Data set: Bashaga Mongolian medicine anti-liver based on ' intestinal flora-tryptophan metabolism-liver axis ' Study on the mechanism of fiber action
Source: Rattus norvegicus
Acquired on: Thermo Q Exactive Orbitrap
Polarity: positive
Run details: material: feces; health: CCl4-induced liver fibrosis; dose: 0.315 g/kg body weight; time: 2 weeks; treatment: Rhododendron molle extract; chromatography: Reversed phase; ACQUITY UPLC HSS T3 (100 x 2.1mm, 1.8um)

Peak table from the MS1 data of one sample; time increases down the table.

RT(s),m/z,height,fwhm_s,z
701,431.3519,8.6e5,11,-
701,677.4953,6.6e5,13,-
701,559.5167,5.5e5,28,-
701,801.4424,5.1e5,9,-
701,411.3256,5.0e5,17,-
701,806.3971,4.9e5,9,-
701,613.4791,4.6e5,15,-
701,205.1224,4.0e5,11,-
701,421.1946,3.1e5,15,-
701,510.3577,2.9e5,9,-
701,689.4951,2.8e5,26,-
701,514.3220,2.1e5,24,-
701,646.5052,2.0e5,51,-
703,200.2276,1.5e6,77,-
703,631.4901,1.5e6,62,-
703,540.5348,7.8e5,26,1
703,589.4454,4.5e5,6,-
703,639.5159,4.3e5,13,-
703,606.5084,4.1e5,51,-
703,659.4843,3.4e5,28,-
703,601.4436,3.4e5,23,-
703,661.4642,3.3e5,26,-
703,567.5148,3.2e5,13,-
703,385.2914,2.6e5,13,-
705,354.3365,1.5e6,9,-
705,647.4853,1.5e6,9,1
705,270.2791,4.7e5,11,-
705,297.2423,4.3e5,13,-
708,421.3674,2.5e6,9,-
708,422.2743,1.8e5,11,-
710,384.3469,1.3e6,17,1
710,400.3780,6.5e5,19,-
710,310.3102,5.0e5,11,-
710,401.3415,3.9e5,9,-
710,584.4206,3.3e5,15,-
710,382.1856,2.7e5,21,-
710,217.1048,1.8e5,13,-
712,413.3412,2.1e6,13,1
712,607.4909,1.4e6,11,1
712,452.3621,1.2e6,9,-
712,422.3600,1.0e6,6,-
712,419.3513,9.3e5,9,-
712,618.4778,4.7e5,9,-
712,445.2772,4.2e5,21,-
712,573.4123,3.6e5,26,-
712,721.5759,3.3e5,24,-
712,611.4271,3.1e5,28,-
712,468.3533,3.1e5,41,-
712,567.4968,2.9e5,9,-
712,467.3498,2.9e5,13,-
712,433.3303,2.4e5,13,-
712,443.1829,1.9e5,38,-
714,479.3495,2.5e6,9,1
714,611.4640,2.5e6,19,1
714,453.3334,2.1e6,9,1
714,643.4898,2.0e6,36,-
714,629.4168,1.8e6,9,1
714,591.4591,1.8e6,9,1
714,313.2523,1.7e6,9,-
714,219.1743,1.6e6,9,-
714,391.3356,1.4e6,9,-
714,259.2056,1.4e6,9,-
714,177.1638,1.3e6,9,-
714,469.3287,1.0e6,9,-
714,175.1482,9.4e5,9,-
714,429.3361,8.2e5,15,-
714,215.1792,7.6e5,9,-
714,203.1795,7.1e5,11,-
714,327.2679,6.7e5,9,-
714,630.4778,6.4e5,17,-
714,589.4255,5.7e5,13,-
714,597.4481,5.0e5,13,-
714,609.4486,4.2e5,17,-
714,723.5375,3.3e5,15,-
714,205.1587,3.3e5,9,-
714,605.4752,3.3e5,28,-
714,642.4772,2.8e5,17,-
714,173.1326,2.7e5,23,-
714,553.3885,2.6e5,9,-
714,437.3027,2.6e5,9,-
714,658.4725,2.5e5,11,-
714,623.4640,2.3e5,36,-
714,403.2457,1.8e5,21,-
716,439.3571,8.6e5,11,1
716,130.1544,7.9e5,30,-
716,395.3305,4.7e5,11,-
716,587.4093,4.1e5,15,-
716,628.4625,3.6e5,45,-
716,427.3187,3.1e5,6,-
716,588.4128,3.1e5,11,-
716,392.3842,2.1e5,15,-
716,465.2568,1.8e5,13,-
718,675.4220,8.8e5,9,-
718,670.4675,5.6e5,11,-
718,413.3777,4.5e5,6,-
718,571.4714,3.6e5,30,1
718,382.2047,3.1e5,15,-
718,476.4099,2.1e5,17,-
718,216.2323,1.8e5,19,-
718,626.4460,1.8e5,9,-
720,645.4117,1.5e6,17,1
720,535.2701,8.8e5,6,-
720,380.2092,7.1e5,17,-
720,632.4937,7.0e5,54,-
720,638.5346,6.8e5,30,-
720,462.4631,4.8e5,13,-
720,639.5359,4.8e5,13,-
720,451.3180,3.4e5,26,-
720,409.3099,2.7e5,17,-
720,675.4779,2.2e5,11,-
720,311.1850,2.0e5,34,-
720,394.3011,2.0e5,34,-
723,293.2473,1.4e6,9,-
723,455.3496,9.7e5,11,1
723,633.5060,7.4e5,11,1
723,415.3571,5.9e5,13,1
723,595.4326,4.2e5,36,-
723,417.2089,2.6e5,22,-
725,441.3726,8.2e5,17,1
725,593.5129,3.2e5,9,-
725,397.3099,2.2e5,19,-
727,284.2946,1.9e6,9,-
727,281.2473,8.2e5,6,-
727,297.2421,4.7e5,11,-
727,441.3350,2.9e5,21,-
727,146.1539,2.0e5,36,-
727,291.2318,1.9e5,19,-
729,334.3100,8.0e5,6,-
729,577.4822,6.5e5,11,1
729,499.3394,4.6e5,11,-
729,369.3512,3.7e5,9,-
729,425.3408,3.7e5,15,-
729,856.6099,2.4e5,26,-
731,483.3817,6.6e5,9,-
731,820.5991,3.6e5,22,-
731,609.5064,3.2e5,26,-
731,424.3642,3.1e5,11,-
731,737.5011,2.7e5,32,-
731,868.6413,2.4e5,13,-
731,526.3951,1.8e5,24,-
733,443.3518,1.8e6,11,1
733,603.4974,8.1e5,39,1
733,587.4667,3.8e5,34,-
733,502.3586,3.2e5,11,-
733,804.6034,2.5e5,11,-
733,603.4590,2.3e5,19,-
733,607.5123,2.1e5,24,-
733,179.0637,2.0e5,17,-
733,410.3112,1.8e5,43,-
735,200.2294,1.4e6,19,-
735,393.3512,1.3e6,9,-
735,217.1952,1.1e6,15,-
735,627.4595,9.1e5,36,-
735,545.3235,7.6e5,9,-
735,399.3256,6.8e5,11,-
735,397.3827,6.8e5,13,1
735,593.4768,6.1e5,28,1
735,501.3550,5.5e5,24,-
735,310.3102,4.9e5,6,-
735,328.2664,4.3e5,11,-
735,665.5316,4.1e5,17,-
735,701.4794,3.8e5,15,-
735,121.0235,3.5e5,19,-
735,245.2255,3.2e5,6,-
735,415.3934,2.9e5,11,-
735,811.5887,2.7e5,34,-
735,620.5238,2.6e5,19,-
735,573.3165,2.6e5,45,-
735,422.2741,2.2e5,17,-
735,781.5262,2.0e5,17,-
735,827.5882,1.9e5,13,-
735,443.8070,1.9e5,17,-
735,125.0904,1.8e5,15,-
738,432.3596,1.2e6,17,1
738,454.3411,1.2e6,17,-
738,374.2476,1.1e6,6,-
738,619.4906,8.8e5,9,1
738,413.3412,8.6e5,17,-
738,383.3670,6.3e5,21,-
738,414.3464,5.1e5,9,-
738,443.2955,4.2e5,11,-
738,471.3442,4.1e5,13,-
738,869.6280,2.8e5,15,2
738,470.3321,2.1e5,9,-
740,201.2353,9.0e5,97,1
740,514.4829,7.7e5,13,-
740,110.5220,5.6e5,9,-
740,132.0353,4.6e5,21,-
740,379.2842,4.1e5,6,-
740,600.4153,4.0e5,11,-
740,855.1201,3.8e5,15,2
740,709.5216,3.7e5,11,-
740,133.5301,3.3e5,26,-
740,384.3700,3.0e5,19,-
740,813.0767,2.5e5,15,-
740,191.1792,2.1e5,19,-
740,103.9559,1.9e5,24,-
740,108.5179,1.8e5,28,-
740,413.2357,1.8e5,17,-
742,425.3774,2.2e6,11,1
742,256.2633,1.9e6,9,-
742,384.3466,6.9e5,9,-
742,461.2352,2.2e5,37,-
742,200.2586,2.2e5,15,-
742,570.4218,2.0e5,21,-
744,379.2990,5.3e5,9,-
744,811.8389,3.3e5,26,-
744,869.8803,3.2e5,15,-
744,325.2885,2.6e5,9,-
744,229.1949,2.3e5,15,-
744,777.5743,2.0e5,28,-
746,399.3255,1.2e6,9,1
746,431.3519,8.7e5,9,-
746,112.5200,5.5e5,34,-
746,328.2668,5.2e5,11,-
746,626.4829,4.8e5,19,-
746,469.3290,4.5e5,19,-
746,812.0907,3.5e5,13,-
746,826.3488,3.4e5,13,-
746,177.1637,3.0e5,37,-
746,403.1936,2.2e5,30,-
746,612.3218,1.9e5,13,-
748,425.3412,1.7e6,9,-
748,401.3414,1.3e6,17,-
748,411.3256,1.3e6,9,-
748,393.3512,9.9e5,9,-
748,383.3303,4.3e5,17,-
748,721.3245,2.1e5,17,-
748,435.3233,1.8e5,15,-
750,423.3231,1.3e6,11,1
750,376.3206,8.4e5,9,-
750,538.3882,5.8e5,15,-
750,556.4065,3.0e5,15,-
750,435.3446,2.5e5,9,-
750,647.4230,2.3e5,17,-
750,856.3609,2.1e5,24,-
750,599.4630,1.9e5,9,-
750,181.9493,1.8e5,28,-
753,667.5373,5.4e5,7,-
753,826.0996,2.5e5,30,-
753,233.9709,1.9e5,26,-
755,360.3258,1.3e6,9,-
755,112.5200,8.2e5,17,-
755,679.5002,2.1e5,13,-
755,143.9589,2.0e5,26,-
755,100.9570,2.0e5,34,-
755,146.1539,1.8e5,24,-
757,603.3649,2.9e5,24,-
759,447.2865,1.9e6,9,-
759,425.3046,1.3e6,9,-
759,693.5628,5.7e5,32,-
759,343.2215,5.2e5,9,-
759,528.4983,4.2e5,13,-
759,640.4571,3.9e5,19,-
759,188.9786,2.8e5,15,-
761,628.1940,8.9e5,6,1
761,616.4616,5.4e5,11,-
761,540.5345,2.9e5,19,-
761,145.9805,2.8e5,39,-
761,657.4682,2.0e5,15,-
763,579.4589,1.4e6,6,-
763,398.3622,5.1e5,9,-
763,449.3387,3.1e5,13,-
763,469.3274,2.7e5,9,-
763,387.3616,2.3e5,13,-
766,409.3461,2.4e6,9,1
766,397.3463,7.8e5,11,1
766,397.3574,5.1e5,19,-
766,439.3182,4.4e5,13,-
766,173.2093,2.3e5,11,-
768,413.3775,2.3e6,17,1
768,295.2630,1.3e6,6,-
768,263.2368,8.2e5,6,-
770,352.2843,1.7e6,9,-
770,425.3391,1.3e6,6,-
770,414.3446,5.0e5,6,-
